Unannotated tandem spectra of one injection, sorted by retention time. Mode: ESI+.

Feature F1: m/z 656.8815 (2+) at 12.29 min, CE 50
MZ	503.9646	942.2084
relative abundance	100	90

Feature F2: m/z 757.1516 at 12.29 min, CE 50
MZ	84.0804	86.0959	110.0714	122.1579	317.8174	537.5813
relative abundance	32	40	100	34	31	36

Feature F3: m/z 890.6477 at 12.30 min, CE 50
MZ	623.2122
relative abundance	100

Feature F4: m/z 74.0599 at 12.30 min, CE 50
MZ	46.0651	74.0601
relative abundance	100	6

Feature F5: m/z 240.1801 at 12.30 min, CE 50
MZ	55.7174	59.7324	93.5626	95.7885	234.0364
relative abundance	85	88	100	94	93

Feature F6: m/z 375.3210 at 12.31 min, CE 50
MZ	67.2561	82.3231	176.1950	213.4414	228.6815	329.3924
relative abundance	88	92	100	95	90	87

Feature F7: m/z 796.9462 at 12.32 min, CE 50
MZ	883.0521	2104.8992	2797.8533	5938.9473
relative abundance	57	54	59	100

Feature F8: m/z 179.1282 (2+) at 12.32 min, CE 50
MZ	50.7558	77.4692	80.6850	83.6269	84.0806	96.9268	129.5314	216.6381
relative abundance	100	76	80	73	81	84	81	82

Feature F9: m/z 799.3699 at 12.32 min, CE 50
MZ	84.0808	97.7163	101.6147	110.0714	137.6107
relative abundance	68	41	45	100	45

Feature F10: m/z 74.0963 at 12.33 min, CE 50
MZ	46.0650	74.0963
relative abundance	11	100

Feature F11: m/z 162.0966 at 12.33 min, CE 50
MZ	87.0736	98.0612	100.0774	115.0880	162.0969
relative abundance	9	7	5	100	12

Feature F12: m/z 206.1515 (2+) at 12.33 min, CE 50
MZ	58.0651	59.1975	60.0807	70.0651	84.0809	124.2409	206.1514	241.1566	255.5639	340.8492
relative abundance	39	7	13	14	31	7	100	20	7	7

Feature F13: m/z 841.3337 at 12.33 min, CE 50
MZ	489.4013
relative abundance	100

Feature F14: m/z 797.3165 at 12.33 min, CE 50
MZ	587.3235
relative abundance	100

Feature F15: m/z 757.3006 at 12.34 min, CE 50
MZ	84.0809	86.0964	110.0714	129.1015	611.4765
relative abundance	57	56	100	52	46

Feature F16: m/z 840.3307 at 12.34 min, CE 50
MZ	110.0716	288.2703	401.1849
relative abundance	100	46	51

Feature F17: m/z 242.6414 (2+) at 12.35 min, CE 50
MZ	58.0650	67.0541	74.0236	84.0806	88.0392	134.0448	153.6121	185.1286	195.1493	240.1703	242.6409	306.2169	351.2400	369.2485
relative abundance	64	21	15	100	67	21	29	20	14	62	23	46	16	19

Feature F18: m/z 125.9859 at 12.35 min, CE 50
MZ	62.6834	68.4821	84.9598	108.0447
relative abundance	28	24	56	100

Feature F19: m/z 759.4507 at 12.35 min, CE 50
MZ	81.8851	84.0812	88.0915	110.0712	129.1028	281.7510
relative abundance	56	77	60	100	57	52

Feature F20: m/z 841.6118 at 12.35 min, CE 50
MZ	703.0920
relative abundance	100

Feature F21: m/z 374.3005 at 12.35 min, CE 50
MZ	57.1849	58.9725	62.2957	63.0204	65.3967	67.2010	81.2500	84.0136	95.6354
relative abundance	72	73	79	80	100	72	72	75	73

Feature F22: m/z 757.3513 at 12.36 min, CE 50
MZ	84.0807	110.0715	129.1026	653.6032
relative abundance	48	100	37	36

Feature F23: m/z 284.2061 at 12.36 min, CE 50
MZ	57.8962	57.9346	65.1441	70.2692	72.5642	78.2577	94.7418	122.7524
relative abundance	91	74	70	76	81	81	100	76

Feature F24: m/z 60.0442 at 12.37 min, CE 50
MZ	42.0337	43.0178	60.0443
relative abundance	2	35	100

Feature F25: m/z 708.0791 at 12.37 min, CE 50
MZ	188.1458	222.9151	341.2875	407.2792
relative abundance	64	100	70	68

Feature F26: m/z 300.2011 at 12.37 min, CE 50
MZ	51.7087	53.0110	56.1345	94.7433	193.2142	248.2041
relative abundance	83	85	93	100	83	87

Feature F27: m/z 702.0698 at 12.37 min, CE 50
MZ	129.9111	232.1149	250.0937	356.8361	471.4314	570.2141
relative abundance	62	72	100	61	63	67

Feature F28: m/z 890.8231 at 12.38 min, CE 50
MZ	779.4498	841.4304	841.7731
relative abundance	100	100	100

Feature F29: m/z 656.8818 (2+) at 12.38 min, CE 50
MZ	152.7719	173.0754	251.4206	289.2152	522.6062	668.5564	979.4117
relative abundance	68	100	81	95	75	77	78

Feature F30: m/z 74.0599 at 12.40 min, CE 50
MZ	46.0650	74.0601
relative abundance	100	7

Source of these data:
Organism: Homo sapiens (uninfected)
Acquired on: Thermo Orbitrap Exploris 240
Material: red blood cells
Time: 12 h
Health: uninfected
Treatment: vehicle (DMSO)
Sample: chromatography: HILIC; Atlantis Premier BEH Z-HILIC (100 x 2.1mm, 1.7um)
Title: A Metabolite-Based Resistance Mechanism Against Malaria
